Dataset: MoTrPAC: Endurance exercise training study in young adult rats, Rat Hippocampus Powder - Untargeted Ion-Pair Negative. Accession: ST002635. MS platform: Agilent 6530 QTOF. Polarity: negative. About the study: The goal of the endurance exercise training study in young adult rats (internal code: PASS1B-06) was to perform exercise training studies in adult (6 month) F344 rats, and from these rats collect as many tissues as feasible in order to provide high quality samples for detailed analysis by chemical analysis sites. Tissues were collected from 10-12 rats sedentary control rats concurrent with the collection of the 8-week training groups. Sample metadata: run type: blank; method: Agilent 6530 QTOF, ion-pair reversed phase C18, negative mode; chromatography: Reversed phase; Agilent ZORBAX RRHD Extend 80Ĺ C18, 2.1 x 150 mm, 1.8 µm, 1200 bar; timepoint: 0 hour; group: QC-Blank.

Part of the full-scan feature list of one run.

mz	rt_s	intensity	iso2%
636.876	190	8.1e2	-
475.971	190	7.6e2	-
722.960	190	7.5e2	-
535.908	190	7.1e2	-
217.854	191	1.2e3	-
640.956	191	1.1e3	-
747.868	191	1.1e3	-
628.868	191	9.4e2	-
570.921	191	8.4e2	-
811.897	191	7.9e2	-
772.916	191	7.4e2	-
482.980	192	1.1e3	-
752.907	192	1.1e3	-
623.884	192	9.2e2	-
615.953	192	8.3e2	-
749.916	192	8.3e2	-
769.911	192	7.5e2	-
796.955	192	6.9e2	-
236.971	193	1.7e3	-
622.972	193	1.1e3	-
788.777	193	9.9e2	-
656.835	193	8.3e2	-
574.832	193	8.0e2	-
616.931	194	1.3e3	-
517.966	194	1.1e3	-
756.946	194	9.9e2	-
400.981	194	9.1e2	-
614.916	194	8.1e2	-
675.947	194	7.9e2	-
478.885	194	7.6e2	-
573.967	195	1.1e3	-
471.935	195	8.7e2	-
632.876	195	8.4e2	-
668.918	195	8.1e2	-
818.908	195	7.8e2	-
536.924	196	1.4e3	-
656.946	196	1.3e3	-
102.976	196	1.1e3	-
693.922	196	1.0e3	-
672.859	196	9.0e2	-
649.887	196	8.6e2	-
613.920	196	8.4e2	-
765.826	196	7.2e2	-
340.994	197	1.2e3	-
594.939	197	1.1e3	-
630.868	197	8.8e2	-
634.931	197	8.2e2	-
834.906	197	7.9e2	-
789.792	197	7.3e2	-
685.818	197	7.0e2	-
607.898	198	1.2e3	-
618.922	198	1.0e3	-
578.929	198	9.3e2	-
894.849	198	8.3e2	-
702.917	198	8.1e2	-
667.930	198	7.2e2	-
530.914	198	7.0e2	-
656.958	199	1.3e3	-
450.922	199	9.3e2	-
201.957	200	9.9e2	-
528.904	200	9.7e2	-
665.859	200	8.0e2	-
610.904	201	1.4e3	-
217.855	201	1.3e3	-
698.938	201	9.8e2	-
291.987	201	9.8e2	-
587.001	201	9.3e2	-
749.928	201	7.7e2	-
716.883	201	7.6e2	-
623.881	201	7.2e2	-
711.866	201	7.0e2	-
616.924	202	1.2e3	-
612.907	202	1.1e3	-
472.863	202	1.1e3	-
694.904	202	1.0e3	-
492.951	202	1.0e3	-
734.914	202	9.7e2	-
575.945	202	8.1e2	-
807.856	202	7.7e2	-
531.978	202	7.4e2	-
696.915	203	7.7e2	-
716.931	204	9.5e2	-
710.927	204	8.3e2	-
525.900	204	7.9e2	-
714.944	204	7.4e2	-
159.940	205	1.3e3	-
634.918	205	9.7e2	-
593.941	205	9.5e2	-
412.932	205	8.9e2	-
608.908	205	8.5e2	-
490.831	205	7.6e2	-
422.931	205	7.4e2	-
752.850	205	7.0e2	-
132.924	206	9.3e2	-
654.904	206	8.8e2	-
634.884	206	8.8e2	-
705.888	206	7.0e2	-
736.898	207	9.2e2	-
653.917	207	8.9e2	-
572.837	207	8.7e2	-
455.993	207	7.6e2	-
603.815	207	6.9e2	-
1039.932	207	6.8e2	-
573.967	208	1.0e3	-
796.880	208	9.8e2	-
553.940	208	9.0e2	-
431.940	208	8.4e2	-
613.911	208	8.3e2	-
689.900	208	7.4e2	-
735.906	208	7.4e2	-
656.947	209	1.5e3	-
440.970	209	1.2e3	-
700.923	209	9.7e2	-
647.891	209	9.1e2	-
753.858	209	7.4e2	-
536.920	210	1.1e3	-
708.880	210	8.6e2	-
636.887	210	7.0e2	-
540.969	211	9.7e2	-
334.976	211	8.4e2	-
251.973	211	7.4e2	-
400.977	212	1.1e3	-
656.961	212	1.1e3	-
711.875	212	9.1e2	-
982.019	212	7.5e2	-
449.915	212	6.8e2	-
615.956	212	6.8e2	-
594.932	213	8.7e2	-
530.919	213	8.6e2	-
738.951	213	7.0e2	-
552.880	214	1.1e3	-
831.853	214	9.1e2	-
774.920	214	8.9e2	-
811.897	214	8.0e2	-
558.965	215	1.5e3	-
607.909	215	1.0e3	-
754.837	215	8.4e2	-
752.908	215	7.5e2	-
570.914	215	7.4e2	-
636.874	215	7.4e2	-
574.944	216	1.7e3	-
410.939	216	1.2e3	-
236.971	216	1.1e3	-
600.953	216	9.8e2	-
394.961	216	8.5e2	-
751.909	216	7.1e2	-
694.912	217	1.0e3	-
692.914	217	9.8e2	-
615.948	217	8.3e2	-
705.868	217	7.5e2	-
592.941	218	1.3e3	-
710.880	218	1.1e3	-
647.896	218	9.9e2	-
707.874	218	9.9e2	-
518.957	218	9.5e2	-
789.887	218	9.0e2	-
691.934	218	7.6e2	-
809.908	219	8.5e2	-
698.935	219	7.7e2	-
102.976	220	1.2e3	-
663.861	220	9.4e2	-
575.945	220	7.7e2	-
734.916	221	1.0e3	-
583.852	221	9.5e2	-
523.906	221	8.2e2	-
665.862	221	8.2e2	-
771.906	221	7.5e2	-
762.891	221	7.2e2	-
693.925	221	7.0e2	-
609.927	221	6.9e2	-
492.943	222	1.2e3	-
747.861	222	9.1e2	-
201.957	223	1.1e3	-
491.965	223	1.0e3	-
762.961	223	7.4e2	-
694.924	225	7.3e2	-
199.851	226	1.4e3	-
497.983	230	1.2e3	-
422.931	230	9.1e2	-
568.923	230	8.0e2	-
751.921	232	8.5e2	-
901.778	232	8.3e2	-
700.933	232	8.2e2	-
728.843	232	8.0e2	-
653.915	232	7.8e2	-
698.929	232	7.4e2	-
702.850	232	7.2e2	-
745.858	233	1.0e3	-
786.904	233	1.0e3	-
631.950	233	9.2e2	-
601.825	233	8.4e2	-
682.885	233	8.3e2	-
565.887	233	8.2e2	-
573.965	234	1.0e3	-
626.876	234	9.9e2	-
625.869	235	9.2e2	-
623.882	235	9.1e2	-
412.932	235	9.1e2	-
691.919	235	8.6e2	-
505.935	235	8.4e2	-
805.881	235	8.4e2	-
690.914	235	8.3e2	-
523.910	235	7.0e2	-
498.983	236	1.6e3	-
531.921	236	1.3e3	-
610.911	236	1.1e3	-
530.921	236	7.4e2	-
720.880	236	7.3e2	-
662.923	236	7.1e2	-
693.926	237	1.1e3	-
955.968	237	1.0e3	-
394.961	237	9.6e2	-
628.868	237	9.5e2	-
652.915	237	9.2e2	-
574.948	238	1.5e3	-
510.937	238	1.2e3	-
665.856	238	9.9e2	-
527.921	238	9.0e2	-
727.903	238	7.9e2	-
675.949	239	9.6e2	-
698.939	239	8.8e2	-
752.891	239	7.2e2	-
673.940	239	7.1e2	-
416.979	240	1.3e3	-
556.866	240	9.8e2	-
531.977	240	8.0e2	-
471.936	240	6.9e2	-
410.939	241	1.0e3	-
413.985	241	9.8e2	-
680.960	241	9.1e2	-
823.848	241	8.7e2	-
655.973	241	8.2e2	-
601.815	241	7.5e2	-
134.895	242	1.2e3	-
769.913	242	1.2e3	-
667.925	242	9.4e2	-
711.929	242	9.0e2	-
117.929	242	7.7e2	-
594.937	242	7.6e2	-
431.941	242	7.3e2	-
553.941	242	7.1e2	-
657.947	242	7.0e2	-
829.885	242	6.9e2	-
472.966	243	1.0e3	-
616.928	243	9.3e2	-
614.916	243	8.9e2	-
713.875	243	8.5e2	-
632.886	243	8.5e2	-
716.941	243	7.7e2	-
630.881	243	7.3e2	-
653.913	243	7.2e2	-
689.903	244	1.2e3	-
518.953	244	1.0e3	-
545.016	244	7.2e2	-
710.882	244	7.1e2	-
554.870	244	6.8e2	-
614.926	246	1.1e3	-
774.919	246	9.7e2	-
647.887	246	9.4e2	-
756.947	246	7.9e2	-
610.912	246	7.5e2	-
656.951	247	1.1e3	-
811.903	247	8.0e2	-
1080.940	247	6.8e2	-
558.965	248	1.3e3	-
525.899	248	1.3e3	-
528.907	248	9.0e2	-
906.865	248	7.7e2	-
627.881	248	7.7e2	-
905.849	248	6.9e2	-
731.897	249	1.0e3	-
767.827	249	9.5e2	-
694.908	249	8.3e2	-
652.909	249	8.3e2	-
825.853	249	8.0e2	-
390.964	249	7.4e2	-
592.938	250	1.3e3	-
609.925	250	1.1e3	-
723.881	250	8.9e2	-
550.889	250	8.3e2	-
476.962	251	1.4e3	-
704.908	251	1.1e3	-
640.961	251	8.6e2	-
982.023	251	8.4e2	-
669.939	251	8.4e2	-
685.825	251	7.3e2	-
695.923	251	7.0e2	-
605.910	252	1.9e3	-
538.997	252	1.6e3	-
632.956	252	1.2e3	-
623.888	252	1.0e3	-
729.901	252	1.0e3	-
232.976	252	9.2e2	-
504.999	252	9.0e2	-
621.002	252	8.5e2	-
614.914	252	8.5e2	-
702.850	252	7.9e2	-
702.911	252	7.2e2	-
593.953	253	1.4e3	-
484.907	253	1.1e3	-
629.926	253	9.6e2	-
635.944	253	9.4e2	-
763.904	253	9.2e2	-
698.934	253	8.4e2	-
784.849	253	8.1e2	-
805.880	253	7.8e2	-
512.951	253	6.8e2	-
435.966	254	1.6e3	-
574.955	254	1.3e3	-
525.900	254	1.2e3	-
530.924	254	1.2e3	-
573.965	254	1.2e3	-
553.940	254	9.6e2	-
683.824	254	9.3e2	-
638.871	254	8.7e2	-
663.862	254	8.5e2	-
705.888	255	1.4e3	-
455.994	255	1.2e3	-
665.863	255	1.2e3	-
532.924	255	1.1e3	-
628.868	255	9.1e2	-
565.893	255	9.0e2	-
691.937	255	8.3e2	-
905.867	255	8.0e2	-
611.929	256	1.7e3	-
610.911	256	1.0e3	-
829.868	256	9.5e2	-
734.928	256	8.6e2	-
612.925	256	8.5e2	-
606.913	256	7.3e2	-
680.961	257	9.8e2	-
789.871	257	9.8e2	-
367.916	257	9.7e2	-
585.848	257	9.5e2	-
708.880	257	9.5e2	-
349.938	257	8.4e2	-
517.965	257	8.2e2	-
710.891	257	7.4e2	-
843.794	257	6.8e2	-
704.918	258	1.2e3	-
769.910	258	1.1e3	-
692.914	258	1.1e3	-
552.884	258	1.0e3	-
804.835	258	8.7e2	-
653.915	258	7.6e2	-
447.921	259	1.9e3	-
347.945	259	1.7e3	-
652.929	259	1.3e3	-
662.922	259	1.0e3	-
626.875	259	9.4e2	-
797.787	259	7.3e2	-
482.981	260	9.9e2	-
709.880	260	8.1e2	-
790.876	260	7.3e2	-
668.936	261	1.3e3	-
629.877	261	1.1e3	-
695.918	261	7.8e2	-
589.866	261	7.0e2	-
627.891	261	7.0e2	-
601.821	262	7.7e2	-
788.880	262	6.8e2	-
449.913	264	8.2e2	-
691.930	264	7.6e2	-
669.934	264	7.3e2	-
623.884	265	1.4e3	-
410.937	265	1.3e3	-
650.925	265	1.3e3	-
199.851	265	1.3e3	-
462.925	265	1.1e3	-
693.921	265	9.0e2	-
734.923	266	1.2e3	-
749.856	266	7.7e2	-
558.966	267	1.1e3	-
422.929	267	1.1e3	-
625.877	267	1.1e3	-
666.865	267	9.3e2	-
494.937	267	9.2e2	-
580.922	267	8.5e2	-
449.916	268	1.2e3	-
745.927	268	1.2e3	-
774.914	268	9.6e2	-
368.921	268	9.2e2	-
730.914	268	9.1e2	-
707.942	268	9.1e2	-
1080.944	268	8.7e2	-
450.925	268	8.4e2	-
480.880	268	8.0e2	-
720.879	268	7.9e2	-
825.839	269	9.5e2	-
675.951	269	8.6e2	-
663.855	270	1.2e3	-
623.878	270	1.1e3	-
749.930	270	9.8e2	-
742.865	270	9.7e2	-
537.996	270	9.2e2	-
611.925	271	1.8e3	-
587.938	271	1.6e3	-
732.929	271	1.0e3	-
656.952	271	9.7e2	-
562.986	271	9.2e2	-
